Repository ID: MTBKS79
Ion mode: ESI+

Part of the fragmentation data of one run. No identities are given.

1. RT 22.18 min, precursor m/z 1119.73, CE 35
| m/z | rel. int. |
|---|---|
| 670.91 | 36 |
| 734.04 | 28 |
| 764.19 | 29 |
| 894.87 | 60 |
| 924.44 | 59 |
| 971.45 | 24 |
| 1008.45 | 11 |
| 1017.69 | 31 |
| 1076.37 | 100 |
| 1091.73 | 52 |
| 1101.53 | 98 |

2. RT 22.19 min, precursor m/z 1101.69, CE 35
| m/z | rel. int. |
|---|---|
| 339.06 | 6 |
| 485.25 | 14 |
| 486.27 | 7 |
| 504.30 | 5 |
| 607.34 | 9 |
| 647.24 | 24 |
| 665.20 | 100 |
| 745.32 | 5 |
| 891.39 | 6 |
| 892.31 | 5 |
| 970.41 | 4 |
| 988.44 | 4 |
| 1043.39 | 19 |
| 1083.52 | 24 |

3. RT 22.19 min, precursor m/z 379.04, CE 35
| m/z | rel. int. |
|---|---|
| 310.05 | 37 |
| 310.94 | 100 |

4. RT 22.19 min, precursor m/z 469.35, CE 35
| m/z | rel. int. |
|---|---|
| 294.53 | 15 |
| 305.87 | 33 |
| 308.34 | 13 |
| 314.00 | 18 |
| 321.77 | 43 |
| 323.12 | 100 |
| 331.25 | 15 |
| 335.13 | 16 |
| 338.21 | 20 |
| 340.20 | 34 |
| 354.81 | 11 |
| 367.96 | 20 |
| 379.25 | 42 |
| 381.27 | 10 |
| 405.27 | 16 |
| 410.05 | 13 |
| 411.25 | 11 |
| 434.30 | 15 |
| 436.80 | 24 |
| 451.36 | 66 |
| 452.26 | 25 |
| 453.02 | 21 |

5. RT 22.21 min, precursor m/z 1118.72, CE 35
| m/z | rel. int. |
|---|---|
| 323.54 | 51 |
| 510.21 | 63 |
| 631.88 | 51 |
| 662.35 | 81 |
| 872.25 | 40 |
| 894.46 | 95 |
| 1077.90 | 77 |
| 1100.49 | 100 |

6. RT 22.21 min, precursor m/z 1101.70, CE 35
| m/z | rel. int. |
|---|---|
| 339.26 | 6 |
| 391.31 | 4 |
| 485.27 | 17 |
| 486.21 | 9 |
| 504.17 | 5 |
| 607.27 | 10 |
| 647.28 | 30 |
| 665.27 | 100 |
| 745.28 | 5 |
| 891.38 | 9 |
| 970.47 | 6 |
| 1043.36 | 18 |
| 1083.63 | 27 |

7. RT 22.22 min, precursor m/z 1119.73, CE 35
| m/z | rel. int. |
|---|---|
| 666.52 | 23 |
| 925.52 | 15 |
| 957.43 | 11 |
| 1012.48 | 23 |
| 1017.78 | 100 |
| 1045.54 | 11 |
| 1055.51 | 4 |
| 1057.53 | 25 |
| 1083.27 | 17 |
| 1092.45 | 31 |
| 1101.26 | 38 |
| 1102.42 | 28 |

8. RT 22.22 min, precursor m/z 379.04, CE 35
| m/z | rel. int. |
|---|---|
| 310.04 | 38 |
| 310.96 | 100 |

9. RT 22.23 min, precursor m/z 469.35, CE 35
| m/z | rel. int. |
|---|---|
| 287.35 | 24 |
| 303.93 | 22 |
| 306.14 | 17 |
| 311.14 | 27 |
| 323.05 | 100 |
| 333.05 | 16 |
| 339.37 | 34 |
| 340.04 | 15 |
| 340.90 | 27 |
| 352.74 | 31 |
| 356.21 | 11 |
| 357.04 | 17 |
| 380.84 | 11 |
| 404.15 | 19 |
| 405.34 | 14 |
| 413.07 | 15 |
| 433.26 | 18 |
| 434.12 | 29 |
| 451.35 | 64 |
| 452.14 | 46 |
| 453.03 | 24 |
| 457.73 | 53 |

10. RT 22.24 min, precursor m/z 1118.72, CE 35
| m/z | rel. int. |
|---|---|
| 393.04 | 67 |
| 635.08 | 61 |
| 807.14 | 61 |
| 923.89 | 66 |
| 956.01 | 91 |
| 1059.12 | 100 |
| 1100.18 | 20 |

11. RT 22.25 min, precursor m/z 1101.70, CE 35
| m/z | rel. int. |
|---|---|
| 339.14 | 5 |
| 485.32 | 22 |
| 486.32 | 5 |
| 504.34 | 6 |
| 607.26 | 10 |
| 647.36 | 32 |
| 664.76 | 6 |
| 665.38 | 100 |
| 891.33 | 7 |
| 892.42 | 6 |
| 970.49 | 6 |
| 1043.46 | 19 |
| 1083.56 | 37 |

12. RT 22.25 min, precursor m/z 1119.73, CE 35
| m/z | rel. int. |
|---|---|
| 323.29 | 17 |
| 588.28 | 27 |
| 649.53 | 22 |
| 777.24 | 12 |
| 784.46 | 32 |
| 795.27 | 19 |
| 866.32 | 36 |
| 893.29 | 29 |
| 926.33 | 49 |
| 948.23 | 33 |
| 959.23 | 55 |
| 1023.43 | 40 |
| 1055.14 | 32 |
| 1069.23 | 78 |
| 1072.50 | 38 |
| 1098.42 | 100 |
| 1100.87 | 55 |

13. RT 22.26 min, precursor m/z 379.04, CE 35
| m/z | rel. int. |
|---|---|
| 310.00 | 31 |
| 310.97 | 100 |

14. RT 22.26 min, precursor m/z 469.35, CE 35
| m/z | rel. int. |
|---|---|
| 164.11 | 12 |
| 262.98 | 16 |
| 300.06 | 12 |
| 303.04 | 16 |
| 305.40 | 10 |
| 308.32 | 10 |
| 321.22 | 13 |
| 323.09 | 41 |
| 331.55 | 10 |
| 335.12 | 12 |
| 337.30 | 19 |
| 379.57 | 19 |
| 384.23 | 13 |
| 387.84 | 34 |
| 400.14 | 10 |
| 408.67 | 13 |
| 410.22 | 20 |
| 419.63 | 19 |
| 424.90 | 16 |
| 442.24 | 33 |
| 451.14 | 100 |
| 452.13 | 39 |

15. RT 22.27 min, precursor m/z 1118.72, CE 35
| m/z | rel. int. |
|---|---|
| 554.43 | 4 |
| 667.40 | 7 |
| 876.64 | 19 |
| 893.02 | 12 |
| 894.51 | 9 |
| 920.25 | 7 |
| 1091.66 | 9 |
| 1102.90 | 100 |

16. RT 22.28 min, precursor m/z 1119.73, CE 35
| m/z | rel. int. |
|---|---|
| 951.25 | 48 |
| 957.32 | 46 |
| 1011.84 | 79 |
| 1055.83 | 91 |
| 1100.97 | 100 |

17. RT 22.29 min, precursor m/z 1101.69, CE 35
| m/z | rel. int. |
|---|---|
| 339.20 | 8 |
| 485.29 | 20 |
| 486.26 | 5 |
| 504.25 | 5 |
| 607.20 | 7 |
| 632.28 | 4 |
| 647.33 | 30 |
| 665.25 | 100 |
| 891.44 | 7 |
| 892.37 | 5 |
| 970.51 | 5 |
| 1043.39 | 17 |
| 1083.61 | 36 |

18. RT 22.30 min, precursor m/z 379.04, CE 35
| m/z | rel. int. |
|---|---|
| 310.06 | 41 |
| 311.04 | 100 |

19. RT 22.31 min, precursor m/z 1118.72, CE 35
| m/z | rel. int. |
|---|---|
| 320.38 | 10 |
| 748.15 | 8 |
| 760.08 | 55 |
| 794.19 | 30 |
| 844.34 | 9 |
| 858.51 | 14 |
| 893.15 | 27 |
| 900.72 | 8 |
| 924.67 | 8 |
| 955.88 | 7 |
| 1047.03 | 100 |
| 1082.16 | 55 |

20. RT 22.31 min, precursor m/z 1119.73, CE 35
| m/z | rel. int. |
|---|---|
| 564.16 | 51 |
| 807.28 | 39 |
| 892.44 | 12 |
| 894.98 | 35 |
| 920.92 | 55 |
| 957.40 | 100 |
| 1052.32 | 65 |
| 1055.41 | 77 |
| 1065.53 | 44 |
| 1089.52 | 15 |
| 1100.74 | 42 |
| 1102.14 | 83 |

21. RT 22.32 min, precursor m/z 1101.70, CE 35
| m/z | rel. int. |
|---|---|
| 339.23 | 6 |
| 485.25 | 22 |
| 486.30 | 7 |
| 504.28 | 4 |
| 514.25 | 4 |
| 607.27 | 10 |
| 647.26 | 30 |
| 665.22 | 100 |
| 891.36 | 11 |
| 892.38 | 5 |
| 970.44 | 4 |
| 988.45 | 5 |
| 1043.38 | 17 |
| 1083.55 | 32 |

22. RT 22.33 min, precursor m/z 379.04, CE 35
| m/z | rel. int. |
|---|---|
| 309.98 | 31 |
| 310.97 | 100 |

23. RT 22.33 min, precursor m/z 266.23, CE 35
| m/z | rel. int. |
|---|---|
| 166.05 | 12 |
| 167.10 | 5 |
| 174.13 | 11 |
| 195.08 | 4 |
| 202.07 | 49 |
| 222.91 | 7 |
| 238.02 | 100 |
| 248.10 | 8 |
| 249.47 | 6 |
| 250.40 | 6 |
| 251.04 | 26 |

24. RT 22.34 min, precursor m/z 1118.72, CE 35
| m/z | rel. int. |
|---|---|
| 537.26 | 100 |
| 758.83 | 79 |
| 823.96 | 67 |
| 894.11 | 64 |
| 1019.70 | 63 |
| 1074.92 | 13 |
| 1092.07 | 60 |
| 1096.64 | 50 |

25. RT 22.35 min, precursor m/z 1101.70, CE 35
| m/z | rel. int. |
|---|---|
| 339.26 | 6 |
| 391.36 | 5 |
| 485.26 | 14 |
| 486.38 | 9 |
| 607.16 | 10 |
| 647.25 | 34 |
| 665.26 | 100 |
| 745.28 | 6 |
| 891.41 | 4 |
| 892.42 | 6 |
| 970.46 | 8 |
| 1043.46 | 22 |
| 1083.53 | 33 |

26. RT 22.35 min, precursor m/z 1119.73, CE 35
| m/z | rel. int. |
|---|---|
| 333.53 | 34 |
| 661.43 | 57 |
| 792.88 | 41 |
| 898.19 | 51 |
| 939.48 | 12 |
| 990.63 | 56 |
| 1055.37 | 16 |
| 1087.11 | 100 |
| 1101.29 | 24 |

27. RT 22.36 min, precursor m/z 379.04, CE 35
| m/z | rel. int. |
|---|---|
| 309.98 | 28 |
| 310.94 | 100 |

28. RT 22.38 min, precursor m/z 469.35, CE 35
| m/z | rel. int. |
|---|---|
| 156.11 | 20 |
| 219.59 | 9 |
| 227.38 | 16 |
| 232.30 | 17 |
| 240.22 | 9 |
| 261.19 | 26 |
| 300.37 | 29 |
| 305.88 | 20 |
| 322.49 | 53 |
| 323.17 | 100 |
| 325.25 | 8 |
| 340.06 | 39 |
| 382.34 | 14 |
| 394.36 | 10 |
| 395.09 | 15 |
| 419.81 | 18 |
| 422.89 | 23 |
| 431.85 | 22 |
| 439.02 | 9 |
| 451.13 | 83 |
| 451.92 | 86 |
| 453.92 | 11 |

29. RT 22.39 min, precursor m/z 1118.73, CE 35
| m/z | rel. int. |
|---|---|
| 428.94 | 13 |
| 696.91 | 100 |
| 734.63 | 47 |
| 736.46 | 13 |
| 795.46 | 40 |
| 920.63 | 63 |
| 955.30 | 56 |
| 980.23 | 22 |
| 1019.90 | 12 |
| 1100.74 | 31 |
| 1101.65 | 45 |

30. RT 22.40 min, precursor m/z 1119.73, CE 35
| m/z | rel. int. |
|---|---|
| 361.97 | 55 |
| 533.76 | 19 |
| 724.34 | 14 |
| 872.34 | 100 |
| 939.38 | 57 |
| 950.60 | 30 |
| 1068.51 | 92 |
| 1073.09 | 60 |
| 1083.26 | 34 |

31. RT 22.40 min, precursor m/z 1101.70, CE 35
| m/z | rel. int. |
|---|---|
| 485.31 | 18 |
| 486.22 | 5 |
| 504.35 | 5 |
| 514.25 | 4 |
| 607.38 | 8 |
| 647.28 | 31 |
| 665.27 | 100 |
| 891.39 | 6 |
| 892.30 | 7 |
| 970.52 | 6 |
| 1043.48 | 21 |
| 1083.53 | 34 |

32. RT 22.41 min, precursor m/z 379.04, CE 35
| m/z | rel. int. |
|---|---|
| 310.12 | 36 |
| 311.03 | 100 |

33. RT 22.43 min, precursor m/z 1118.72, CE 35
| m/z | rel. int. |
|---|---|
| 668.08 | 56 |
| 779.78 | 9 |
| 893.50 | 30 |
| 898.39 | 19 |
| 909.43 | 41 |
| 1050.06 | 17 |
| 1092.80 | 100 |
| 1100.11 | 51 |

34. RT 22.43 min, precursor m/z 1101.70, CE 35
| m/z | rel. int. |
|---|---|
| 339.19 | 6 |
| 485.23 | 17 |
| 486.26 | 8 |
| 607.27 | 8 |
| 647.21 | 19 |
| 665.24 | 100 |
| 891.35 | 6 |
| 892.49 | 5 |
| 970.40 | 5 |
| 988.61 | 4 |
| 1043.40 | 19 |
| 1083.60 | 31 |

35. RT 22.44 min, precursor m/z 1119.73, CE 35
| m/z | rel. int. |
|---|---|
| 343.23 | 16 |
| 539.31 | 52 |
| 573.86 | 19 |
| 831.93 | 19 |
| 877.14 | 29 |
| 921.46 | 18 |
| 939.30 | 100 |
| 974.49 | 67 |
| 1075.53 | 63 |
| 1083.36 | 48 |
| 1101.59 | 24 |

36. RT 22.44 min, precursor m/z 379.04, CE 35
| m/z | rel. int. |
|---|---|
| 310.13 | 44 |
| 311.03 | 100 |

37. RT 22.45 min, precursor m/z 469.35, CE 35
| m/z | rel. int. |
|---|---|
| 156.22 | 14 |
| 210.93 | 38 |
| 224.18 | 15 |
| 304.34 | 19 |
| 322.93 | 57 |
| 329.05 | 17 |
| 340.19 | 50 |
| 353.80 | 15 |
| 379.51 | 22 |
| 394.05 | 34 |
| 395.46 | 52 |
| 411.16 | 42 |
| 415.24 | 22 |
| 417.33 | 38 |
| 422.93 | 86 |
| 425.34 | 34 |
| 427.87 | 25 |
| 438.82 | 30 |
| 451.22 | 100 |
| 452.33 | 93 |
| 454.46 | 37 |
| 460.68 | 51 |

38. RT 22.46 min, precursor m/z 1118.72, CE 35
| m/z | rel. int. |
|---|---|
| 454.27 | 23 |
| 652.41 | 32 |
| 779.98 | 19 |
| 909.12 | 63 |
| 956.02 | 31 |
| 1074.72 | 100 |
| 1091.49 | 17 |
| 1100.55 | 32 |

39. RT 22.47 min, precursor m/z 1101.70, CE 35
| m/z | rel. int. |
|---|---|
| 339.15 | 5 |
| 485.34 | 16 |
| 486.25 | 7 |
| 504.39 | 5 |
| 607.35 | 9 |
| 647.22 | 27 |
| 665.26 | 100 |
| 891.37 | 5 |
| 892.34 | 5 |
| 970.43 | 4 |
| 988.46 | 4 |
| 1043.38 | 22 |
| 1083.62 | 25 |

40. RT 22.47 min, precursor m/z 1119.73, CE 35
| m/z | rel. int. |
|---|---|
| 502.77 | 61 |
| 610.47 | 33 |
| 623.19 | 99 |
| 730.57 | 13 |
| 754.76 | 18 |
| 878.63 | 24 |
| 939.36 | 40 |
| 985.55 | 13 |
| 1035.63 | 56 |
| 1055.41 | 100 |
| 1101.41 | 34 |

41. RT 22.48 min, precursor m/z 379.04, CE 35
| m/z | rel. int. |
|---|---|
| 309.98 | 31 |
| 310.94 | 100 |

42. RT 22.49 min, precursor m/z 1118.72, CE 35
| m/z | rel. int. |
|---|---|
| 679.50 | 34 |
| 763.77 | 100 |
| 894.04 | 28 |
| 938.50 | 18 |
| 956.48 | 32 |
| 1082.61 | 17 |
| 1101.72 | 48 |

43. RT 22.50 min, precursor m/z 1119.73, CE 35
| m/z | rel. int. |
|---|---|
| 365.27 | 44 |
| 632.47 | 9 |
| 658.52 | 78 |
| 681.29 | 40 |
| 707.38 | 20 |
| 754.31 | 12 |
| 769.51 | 62 |
| 812.19 | 20 |
| 936.48 | 15 |
| 976.02 | 100 |
| 1055.41 | 53 |
| 1073.37 | 22 |
| 1100.91 | 71 |

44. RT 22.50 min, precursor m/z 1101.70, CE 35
| m/z | rel. int. |
|---|---|
| 485.19 | 16 |
| 486.32 | 5 |
| 504.26 | 6 |
| 607.26 | 9 |
| 647.22 | 26 |
| 665.27 | 100 |
| 891.48 | 7 |
| 892.46 | 6 |
| 1043.44 | 17 |
| 1083.63 | 31 |

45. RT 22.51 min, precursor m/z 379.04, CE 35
| m/z | rel. int. |
|---|---|
| 310.05 | 41 |
| 310.95 | 100 |

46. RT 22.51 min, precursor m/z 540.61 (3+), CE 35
| m/z | rel. int. |
|---|---|
| 196.34 | 24 |
| 240.46 | 7 |
| 310.35 | 22 |
| 311.09 | 77 |
| 328.31 | 38 |
| 373.15 | 9 |
| 378.83 | 44 |
| 390.09 | 35 |
| 437.25 | 22 |
| 440.22 | 96 |
| 471.91 | 11 |
| 480.91 | 19 |
| 482.87 | 47 |
| 485.63 | 13 |
| 509.29 | 10 |
| 511.52 | 72 |
| 522.49 | 100 |
| 523.12 | 30 |
| 531.88 | 59 |
| 717.82 | 8 |
| 869.70 | 36 |
| 1221.77 | 27 |

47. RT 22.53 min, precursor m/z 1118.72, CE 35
| m/z | rel. int. |
|---|---|
| 668.28 | 15 |
| 735.35 | 38 |
| 775.96 | 25 |
| 828.82 | 29 |
| 956.39 | 29 |
| 985.83 | 31 |
| 997.89 | 40 |
| 1062.18 | 100 |
| 1075.45 | 33 |

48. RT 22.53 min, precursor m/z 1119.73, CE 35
| m/z | rel. int. |
|---|---|
| 485.04 | 14 |
| 756.46 | 42 |
| 775.97 | 100 |
| 790.04 | 36 |
| 947.23 | 15 |
| 962.78 | 9 |
| 988.07 | 21 |
| 1008.64 | 34 |
| 1012.86 | 7 |
| 1055.77 | 39 |
| 1058.17 | 45 |
| 1060.23 | 29 |
| 1061.87 | 26 |
| 1082.98 | 37 |
| 1083.72 | 31 |
| 1091.52 | 37 |
| 1102.45 | 30 |

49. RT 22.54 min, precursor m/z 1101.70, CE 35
| m/z | rel. int. |
|---|---|
| 339.17 | 7 |
| 485.30 | 18 |
| 486.33 | 7 |
| 607.22 | 7 |
| 647.34 | 28 |
| 665.26 | 100 |
| 891.41 | 6 |
| 892.38 | 6 |
| 970.56 | 5 |
| 988.43 | 5 |
| 1043.37 | 19 |
| 1083.69 | 24 |

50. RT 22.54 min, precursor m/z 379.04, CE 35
| m/z | rel. int. |
|---|---|
| 310.00 | 30 |
| 310.97 | 100 |

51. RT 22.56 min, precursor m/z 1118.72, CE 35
| m/z | rel. int. |
|---|---|
| 429.21 | 23 |
| 488.46 | 56 |
| 776.23 | 29 |
| 893.29 | 65 |
| 893.95 | 92 |
| 955.60 | 99 |
| 1059.56 | 70 |
| 1086.53 | 100 |
| 1091.83 | 64 |

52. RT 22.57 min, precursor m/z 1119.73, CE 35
| m/z | rel. int. |
|---|---|
| 415.82 | 15 |
| 589.26 | 28 |
| 743.96 | 19 |
| 752.32 | 100 |
| 895.49 | 60 |
| 948.38 | 15 |
| 964.62 | 48 |
| 993.31 | 71 |
| 1035.65 | 15 |
| 1061.47 | 24 |
| 1091.79 | 36 |
| 1101.28 | 29 |
| 1102.19 | 41 |

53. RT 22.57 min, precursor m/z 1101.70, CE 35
| m/z | rel. int. |
|---|---|
| 485.27 | 16 |
| 486.22 | 6 |
| 504.36 | 5 |
| 607.25 | 10 |
| 647.22 | 26 |
| 665.26 | 100 |
| 891.46 | 5 |
| 892.46 | 7 |
| 970.46 | 7 |
| 988.44 | 4 |
| 1043.49 | 18 |
| 1083.63 | 24 |

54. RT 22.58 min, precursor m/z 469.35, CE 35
| m/z | rel. int. |
|---|---|
| 160.14 | 5 |
| 291.34 | 7 |
| 305.34 | 6 |
| 321.76 | 5 |
| 323.26 | 9 |
| 340.17 | 100 |
| 355.30 | 5 |
| 378.57 | 7 |
| 388.24 | 13 |
| 395.30 | 6 |
| 409.07 | 8 |
| 413.11 | 5 |
| 423.60 | 30 |
| 425.16 | 7 |
| 427.45 | 8 |
| 428.14 | 12 |
| 444.03 | 6 |
| 447.95 | 5 |
| 450.99 | 10 |
| 451.66 | 12 |
| 452.43 | 5 |
| 454.98 | 7 |

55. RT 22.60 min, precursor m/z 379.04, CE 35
| m/z | rel. int. |
|---|---|
| 310.03 | 40 |
| 310.98 | 100 |

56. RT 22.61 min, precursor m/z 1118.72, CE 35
| m/z | rel. int. |
|---|---|
| 647.15 | 37 |
| 751.22 | 100 |
| 758.06 | 23 |

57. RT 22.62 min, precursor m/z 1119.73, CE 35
| m/z | rel. int. |
|---|---|
| 541.95 | 32 |
| 668.52 | 63 |
| 835.16 | 37 |
| 941.33 | 34 |
| 957.08 | 76 |
| 1052.03 | 100 |
| 1063.17 | 27 |
| 1082.84 | 79 |
| 1086.85 | 77 |

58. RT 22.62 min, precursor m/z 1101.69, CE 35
| m/z | rel. int. |
|---|---|
| 339.23 | 5 |
| 485.32 | 22 |
| 486.23 | 6 |
| 504.38 | 6 |
| 607.26 | 13 |
| 647.21 | 30 |
| 665.22 | 100 |
| 891.36 | 7 |
| 892.46 | 6 |
| 970.55 | 5 |
| 988.50 | 5 |
| 1043.36 | 18 |
| 1083.61 | 32 |

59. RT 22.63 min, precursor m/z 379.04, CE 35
| m/z | rel. int. |
|---|---|
| 310.11 | 39 |
| 311.02 | 100 |

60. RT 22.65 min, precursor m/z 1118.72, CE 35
| m/z | rel. int. |
|---|---|
| 667.35 | 81 |
| 763.60 | 31 |
| 894.20 | 16 |
| 895.43 | 26 |
| 978.37 | 100 |
| 1008.42 | 75 |
| 1059.43 | 82 |
| 1085.25 | 48 |

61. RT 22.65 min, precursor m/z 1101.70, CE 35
| m/z | rel. int. |
|---|---|
| 339.30 | 6 |
| 391.26 | 5 |
| 485.27 | 17 |
| 486.30 | 8 |
| 607.35 | 11 |
| 647.29 | 32 |
| 665.32 | 100 |
| 891.49 | 9 |
| 970.35 | 5 |
| 988.40 | 4 |
| 1043.48 | 17 |
| 1083.50 | 30 |

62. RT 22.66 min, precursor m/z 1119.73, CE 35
| m/z | rel. int. |
|---|---|
| 506.36 | 19 |
| 602.35 | 33 |
| 649.33 | 30 |
| 751.88 | 33 |
| 753.21 | 17 |
| 821.85 | 10 |
| 869.38 | 26 |
| 870.48 | 26 |
| 877.73 | 9 |
| 908.44 | 17 |
| 951.33 | 30 |
| 954.17 | 89 |
| 955.27 | 31 |
| 1055.21 | 24 |
| 1057.29 | 18 |
| 1091.70 | 45 |
| 1104.10 | 100 |

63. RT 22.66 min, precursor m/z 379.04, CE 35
| m/z | rel. int. |
|---|---|
| 310.01 | 33 |
| 310.98 | 100 |
